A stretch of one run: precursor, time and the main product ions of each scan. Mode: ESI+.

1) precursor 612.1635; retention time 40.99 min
149.045=4; 223.064=49; 225.042=14; 281.051=64; 285.009=13; 287.009=5; 297.083=9; 299.062=83; 355.070=100; 356.069=5; 357.067=15

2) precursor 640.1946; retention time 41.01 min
280.994=86; 297.036=100; 298.939=38; 355.071=39; 356.060=5; 371.192=9; 373.021=20; 455.427=9; 576.903=7; 577.647=5; 583.296=8; 595.009=81; 621.839=4; 622.441=11; 623.401=4

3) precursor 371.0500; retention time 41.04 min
116.968=14; 195.036=100; 268.950=8; 310.997=10; 329.008=11; 353.044=4; 371.055=6

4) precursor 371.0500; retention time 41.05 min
128.997=7; 146.975=7; 194.993=25; 241.085=9; 259.150=30; 268.788=8; 294.989=12; 310.945=10; 329.029=100; 353.134=23; 355.066=49

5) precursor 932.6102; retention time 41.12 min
282.998=8; 463.435=5; 626.631=12; 627.587=34; 647.284=6; 651.764=8; 672.533=100; 748.610=6; 756.611=6; 835.642=8; 852.202=6; 869.823=10; 870.922=8; 872.817=12; 887.697=11; 897.774=6; 914.776=22; 932.616=34

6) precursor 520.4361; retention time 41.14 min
281.162=8; 356.186=8; 403.142=8; 419.349=7; 430.263=11; 439.336=13; 446.050=7; 447.437=11; 457.274=26; 460.346=16; 461.417=12; 462.426=9; 474.782=12; 475.413=81; 476.674=10; 502.410=100; 503.405=68; 504.153=35

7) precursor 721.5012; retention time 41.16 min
184.177=35; 185.057=19; 311.328=13; 367.154=15; 409.054=17; 548.069=16; 548.773=19; 549.505=63; 573.469=14; 591.316=13; 595.528=28; 606.734=12; 622.464=15; 623.685=49; 661.477=12; 663.722=11; 685.672=20; 703.500=100

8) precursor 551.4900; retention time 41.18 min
123.090=11; 135.048=16; 136.060=11; 137.145=16; 219.206=24; 220.263=22; 221.194=12; 237.259=73; 238.179=100; 239.207=66; 240.203=42; 241.222=18; 294.272=13; 314.316=12; 476.572=15; 477.455=13; 494.750=11; 533.526=26

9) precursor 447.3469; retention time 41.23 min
83.119=5; 99.096=16; 141.039=89; 149.025=6; 166.984=6; 289.062=80; 307.136=100

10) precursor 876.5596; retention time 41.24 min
183.979=35; 566.355=24; 567.385=22; 577.551=26; 632.654=57; 691.430=63; 700.568=26; 731.724=20; 765.734=41; 771.536=23; 789.573=18; 813.783=31; 818.754=50; 820.420=33; 831.649=20; 844.512=19; 858.698=100; 859.677=22

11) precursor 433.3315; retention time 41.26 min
85.115=24; 127.044=38; 141.046=51; 148.939=42; 275.026=100; 289.051=91; 293.162=17; 307.225=19; 320.902=14; 322.925=10

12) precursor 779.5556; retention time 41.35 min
184.110=8; 231.055=13; 287.269=8; 339.201=8; 361.291=7; 386.228=7; 387.253=7; 525.290=32; 549.586=8; 594.486=7; 607.547=12; 625.475=39; 638.678=7; 705.526=11; 716.679=10; 718.715=7; 761.630=100; 762.693=7

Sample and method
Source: Mus musculus
Instrument: LTQ Orbitrap Velos
Sample: time: 4 days; method: lipidomics LC-MS/MS positive mode, LTQ Orbitrap Velos; material: lung
Data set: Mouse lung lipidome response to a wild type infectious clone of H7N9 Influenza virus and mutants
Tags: omics, lipidomics, H7N9
Accession: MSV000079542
